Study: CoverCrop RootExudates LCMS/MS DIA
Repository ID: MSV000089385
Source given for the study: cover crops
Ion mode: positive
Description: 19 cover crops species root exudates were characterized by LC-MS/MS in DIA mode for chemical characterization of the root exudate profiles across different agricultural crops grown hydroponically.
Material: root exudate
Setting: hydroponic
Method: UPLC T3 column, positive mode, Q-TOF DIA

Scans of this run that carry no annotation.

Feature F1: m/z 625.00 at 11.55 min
201.047 13
279.094 13
413.325 61
414.328 13
457.351 100
458.354 24
501.377 85
502.380 21
525.351 87
525.853 49
526.355 16
545.403 56
546.408 15
589.429 32

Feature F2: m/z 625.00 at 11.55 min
201.047 16
279.094 16
284.296 17
369.299 10
413.324 44
457.350 78
458.354 20
501.377 68
502.381 16
525.350 100
525.852 55
526.354 16
545.403 41
589.428 22

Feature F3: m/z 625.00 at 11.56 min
201.047 17
279.095 18
284.296 26
369.299 12
413.324 30
457.351 52
458.354 12
501.377 45
525.351 100
525.853 57
526.354 17
545.402 27
589.430 13
620.411 13

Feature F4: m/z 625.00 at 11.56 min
201.047 19
279.095 19
284.296 37
369.299 15
413.324 22
457.351 35
501.377 28
525.351 100
525.852 54
526.352 15
545.402 17
580.579 13
602.562 11
620.411 12

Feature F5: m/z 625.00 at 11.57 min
201.048 22
279.094 21
284.296 39
369.298 18
413.324 19
443.334 13
457.350 28
501.378 21
525.351 100
525.852 55
526.353 18
580.579 19
602.561 18
620.411 13

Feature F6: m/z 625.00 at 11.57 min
201.047 20
279.095 22
284.296 31
369.299 19
413.324 16
443.335 14
457.349 22
501.377 17
525.351 100
525.852 56
526.354 17
580.580 23
602.561 23
620.411 14

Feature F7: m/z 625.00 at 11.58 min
201.047 24
279.094 23
283.265 18
284.295 22
369.299 21
457.350 21
509.340 17
525.350 100
525.852 55
526.354 17
566.624 17
580.578 25
602.560 24
612.556 27

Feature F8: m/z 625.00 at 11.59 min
201.047 26
255.232 38
279.094 24
283.265 41
443.335 19
457.350 22
525.350 100
525.852 53
566.624 28
580.579 28
602.560 24
612.557 79
613.561 31
620.411 19

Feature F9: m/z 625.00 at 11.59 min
201.047 22
255.232 44
279.094 22
283.264 48
443.334 18
457.349 15
525.350 61
525.852 30
545.274 20
566.624 29
580.579 18
602.561 17
612.557 100
613.560 38

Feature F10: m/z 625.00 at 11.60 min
201.048 17
255.233 44
279.095 18
283.264 48
443.335 18
457.349 12
466.536 12
525.351 37
525.852 18
545.275 37
566.625 25
580.579 12
612.558 100
613.561 38

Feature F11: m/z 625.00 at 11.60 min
201.047 19
255.232 42
279.094 21
282.222 18
283.264 45
395.230 32
443.334 26
466.536 27
525.351 29
545.274 67
546.277 14
566.624 26
612.557 100
613.560 37

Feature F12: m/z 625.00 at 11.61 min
255.232 26
279.094 18
282.223 26
283.264 29
395.231 100
443.334 27
466.536 37
525.351 19
545.274 76
546.278 18
566.624 21
612.558 66
613.560 26
623.378 18

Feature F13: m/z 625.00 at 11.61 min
98.984 9
201.047 9
279.095 8
282.222 12
283.264 8
395.230 100
396.234 19
443.334 12
466.535 18
545.274 34
546.278 8
566.624 7
612.557 16
623.377 9

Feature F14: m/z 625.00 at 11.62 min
98.984 9
201.047 5
279.094 4
282.222 7
373.248 5
395.230 100
396.234 19
443.333 6
466.535 9
545.274 18
612.557 5

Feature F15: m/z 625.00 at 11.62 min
98.985 12
282.223 4
373.249 7
395.230 100
396.234 19
443.333 5
466.535 5
545.274 13

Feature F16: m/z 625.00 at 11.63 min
98.984 17
201.047 4
279.094 4
373.249 8
395.230 100
396.234 18
411.205 4
443.334 5
545.274 11

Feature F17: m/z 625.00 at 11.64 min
80.974 5
98.984 28
201.047 7
279.095 7
373.248 12
395.230 100
396.234 18
411.204 5
443.334 6
525.350 5
545.274 9
620.410 6

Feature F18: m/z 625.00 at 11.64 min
80.974 8
98.984 44
201.047 9
279.095 10
373.248 15
395.230 100
396.234 18
443.334 8
525.350 7
545.275 7
598.397 5
620.411 10
620.912 6
621.404 6

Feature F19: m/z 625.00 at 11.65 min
80.974 10
98.984 59
201.047 12
279.094 13
373.249 19
395.230 100
396.234 18
443.335 9
525.350 9
545.275 8
598.399 8
620.412 13
620.912 8
621.398 8

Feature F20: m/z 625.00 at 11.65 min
80.974 12
98.985 70
201.047 16
279.094 15
373.249 20
395.231 100
396.234 18
443.336 10
509.347 10
525.350 8
598.397 12
620.412 18
620.912 10
621.404 11

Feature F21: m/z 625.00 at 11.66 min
80.974 13
98.985 72
201.048 15
279.094 15
373.248 20
395.230 100
396.234 17
427.211 10
509.344 10
564.608 12
598.397 13
620.411 16
620.913 10
621.403 12

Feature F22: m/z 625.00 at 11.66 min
80.974 15
98.984 74
201.047 16
279.094 15
373.248 22
395.230 100
396.234 18
427.210 12
443.335 10
564.608 19
598.396 14
620.410 18
620.911 10
621.402 14

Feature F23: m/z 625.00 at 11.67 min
80.974 14
98.984 77
201.047 16
279.094 16
373.248 21
395.230 100
396.234 17
427.210 14
564.608 21
598.398 17
603.444 10
620.410 16
620.911 12
621.403 13

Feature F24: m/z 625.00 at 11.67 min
80.974 14
98.984 79
201.047 20
279.094 19
373.248 21
395.230 100
396.234 17
427.210 18
564.608 23
598.395 18
598.898 11
603.445 11
620.411 21
621.400 16

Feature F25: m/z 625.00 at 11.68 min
80.974 14
98.984 77
201.047 20
279.094 19
373.248 23
395.230 100
396.233 17
427.210 23
564.607 22
598.396 19
603.443 13
620.410 21
620.912 13
621.402 16

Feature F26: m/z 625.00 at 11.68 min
80.974 13
98.985 77
201.047 22
279.094 21
373.249 22
395.230 100
396.234 16
427.211 27
564.609 17
598.397 21
598.900 13
603.445 13
620.411 21
621.400 18

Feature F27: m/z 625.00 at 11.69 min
80.974 16
98.985 84
201.047 21
279.095 22
373.248 21
395.231 100
396.234 18
427.211 32
509.344 19
564.609 17
598.397 24
603.444 15
620.412 22
621.394 14

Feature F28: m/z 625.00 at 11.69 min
80.974 16
98.985 82
201.047 24
279.095 23
373.249 23
395.231 100
396.234 16
427.211 37
509.345 35
559.420 15
564.608 15
598.398 24
620.411 20
621.402 16

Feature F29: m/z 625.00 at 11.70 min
98.984 84
201.046 25
279.094 25
373.248 21
395.230 100
396.234 16
425.301 17
427.210 41
509.345 54
559.419 17
576.385 15
598.396 23
620.410 17
621.403 16

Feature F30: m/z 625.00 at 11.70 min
98.984 84
201.047 25
279.094 25
373.249 23
395.230 100
396.234 19
425.302 22
427.210 46
509.345 66
559.418 20
576.384 17
598.398 23
620.409 18
621.399 18

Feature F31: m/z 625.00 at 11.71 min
98.984 76
201.048 25
279.094 21
373.248 20
395.230 100
396.234 16
425.303 24
427.210 51
509.345 59
559.417 21
576.385 20
598.397 23
620.411 18
621.400 16

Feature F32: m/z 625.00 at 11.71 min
98.985 81
201.048 28
279.095 26
373.248 20
395.231 100
396.234 17
425.302 24
427.211 58
509.345 47
559.418 24
576.385 22
598.396 24
620.412 17
621.400 18

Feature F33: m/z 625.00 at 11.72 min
98.984 83
201.047 30
279.094 30
373.249 22
395.231 100
425.302 21
427.211 64
509.345 28
554.371 22
559.419 30
576.385 26
598.398 23
620.411 18
621.402 19

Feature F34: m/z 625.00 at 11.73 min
98.984 74
201.047 27
279.094 29
373.248 19
395.230 100
396.233 15
427.211 70
554.371 25
554.873 15
559.417 30
576.384 30
598.396 24
620.410 17
621.398 16

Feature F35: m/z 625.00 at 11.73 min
98.984 79
201.047 31
279.093 28
373.248 21
395.230 100
427.211 75
554.371 34
554.873 19
559.418 36
576.383 33
576.884 18
598.396 24
620.413 18
621.400 19

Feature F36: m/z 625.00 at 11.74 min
98.985 84
201.047 33
279.094 31
373.248 21
395.230 100
427.211 81
554.370 42
554.872 25
559.419 41
576.385 38
576.886 23
598.397 21
620.409 17
621.398 20

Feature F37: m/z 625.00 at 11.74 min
98.984 78
201.047 34
279.095 33
373.248 22
395.230 100
427.210 83
515.392 19
554.370 54
554.872 32
559.418 41
566.624 17
576.383 37
576.885 21
598.396 22

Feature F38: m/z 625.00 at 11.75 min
98.984 80
201.047 34
279.094 37
284.295 19
373.249 22
395.231 100
427.211 90
515.392 26
554.371 69
554.872 41
559.418 37
576.384 42
576.887 26
598.397 24

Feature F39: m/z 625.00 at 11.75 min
98.984 80
201.047 41
279.094 36
284.295 53
373.249 23
395.230 99
427.211 100
515.391 33
554.371 87
554.872 50
559.418 42
576.384 51
576.885 30
598.398 21

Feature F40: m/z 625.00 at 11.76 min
98.984 60
201.047 33
279.094 32
284.295 100
285.299 19
373.249 17
395.230 77
427.210 77
515.392 32
554.371 77
554.872 49
559.419 33
576.385 38
576.886 22

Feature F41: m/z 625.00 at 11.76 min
98.984 32
201.047 15
279.094 17
284.295 100
285.299 20
395.231 40
427.210 41
515.392 21
554.371 49
554.873 29
555.373 9
559.418 16
576.385 19
576.886 12

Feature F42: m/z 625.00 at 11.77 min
98.984 19
201.047 11
279.095 11
284.295 100
285.299 19
395.230 24
427.210 25
515.392 15
554.371 34
554.873 21
555.374 7
559.418 11
576.385 12
576.886 7

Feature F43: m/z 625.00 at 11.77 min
98.984 13
201.047 9
279.095 9
284.296 100
285.299 19
395.230 19
427.210 20
515.392 13
554.371 33
554.873 19
555.373 7
559.418 9
576.385 9
576.886 5

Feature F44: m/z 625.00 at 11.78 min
98.985 13
201.047 8
279.094 8
284.295 100
285.299 19
395.230 18
427.210 20
515.392 14
554.372 38
554.873 21
555.374 8
559.419 8
576.385 9
576.885 5

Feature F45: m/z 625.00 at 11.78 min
98.984 15
201.047 10
279.094 9
284.295 100
285.299 20
395.230 19
427.210 24
515.392 19
554.372 51
554.873 29
555.374 10
559.418 9
576.384 11
576.885 6

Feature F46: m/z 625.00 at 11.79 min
98.984 22
201.047 17
279.094 17
284.295 100
285.299 18
395.230 29
427.210 32
515.392 29
554.371 83
554.873 50
555.374 17
559.418 14
576.385 15
576.886 9

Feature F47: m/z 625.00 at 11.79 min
98.984 23
201.047 19
279.094 17
284.295 56
285.298 11
395.230 33
427.210 35
515.392 32
523.360 13
554.371 100
554.873 59
555.373 22
559.419 13
576.383 16

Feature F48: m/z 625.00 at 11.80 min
98.984 21
201.047 18
279.094 18
284.295 24
395.230 30
427.210 29
515.392 31
523.361 20
554.371 100
554.873 59
555.373 20
559.419 11
573.472 10
576.384 14

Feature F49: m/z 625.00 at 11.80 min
98.984 19
201.047 16
228.233 10
279.094 15
395.230 29
427.210 26
515.392 29
523.361 21
554.371 100
554.873 57
555.374 23
559.418 9
573.471 19
576.384 12

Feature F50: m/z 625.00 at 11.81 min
98.985 16
201.046 14
228.232 18
279.094 14
310.310 9
395.230 28
427.210 22
515.391 26
523.361 19
554.370 100
554.872 57
555.373 21
573.471 27
577.373 10

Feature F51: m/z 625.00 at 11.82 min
98.984 15
201.047 15
228.233 25
279.095 15
310.311 14
395.231 28
427.210 18
515.392 28
523.361 14
554.371 100
554.873 56
555.373 21
573.472 32
577.373 11

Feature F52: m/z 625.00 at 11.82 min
98.985 14
201.047 13
228.233 30
279.095 13
310.311 15
395.231 25
427.211 15
471.365 14
515.392 27
554.371 100
554.873 60
555.373 23
573.472 28
577.373 13

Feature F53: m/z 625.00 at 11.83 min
201.047 13
228.233 26
279.094 13
310.312 15
395.231 23
427.211 13
455.335 15
471.366 18
515.392 27
554.372 100
554.873 60
555.372 22
573.472 19
590.600 13

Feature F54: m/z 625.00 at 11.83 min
201.047 14
228.233 21
279.094 14
395.231 21
455.335 19
471.365 21
499.361 14
515.392 27
543.386 11
554.371 100
554.873 60
555.372 24
577.372 12
590.599 23

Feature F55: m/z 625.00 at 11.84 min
201.047 14
228.233 12
279.094 14
395.230 18
455.334 18
471.365 27
499.361 16
515.393 25
543.386 12
554.371 100
554.873 59
555.371 25
590.599 31
591.603 12

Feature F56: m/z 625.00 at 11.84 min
201.047 15
279.095 14
395.230 16
455.334 17
471.366 33
499.360 15
515.392 24
543.387 11
554.371 100
554.873 61
555.372 25
577.370 10
590.599 33
591.602 14

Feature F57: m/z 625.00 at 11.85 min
98.984 9
201.047 13
279.094 13
395.231 13
455.335 11
471.366 35
472.370 8
499.360 13
515.392 22
554.372 100
554.873 58
555.372 24
590.599 33
591.602 12

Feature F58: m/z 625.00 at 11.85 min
98.985 9
201.048 15
279.094 16
395.231 13
471.366 39
472.370 10
499.361 8
515.393 19
523.361 13
554.372 100
554.874 58
555.372 23
590.599 30
591.603 11

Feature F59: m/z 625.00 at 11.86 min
98.985 9
201.047 13
279.095 14
395.230 13
471.366 43
472.369 10
515.392 19
523.362 18
554.371 100
554.873 59
555.373 23
559.132 12
590.598 24
591.602 8

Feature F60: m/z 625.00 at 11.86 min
201.047 16
279.094 15
395.231 12
471.366 46
472.369 11
515.392 19
523.361 19
554.371 100
554.873 58
555.374 21
559.132 28
560.132 12
564.608 8
590.599 19
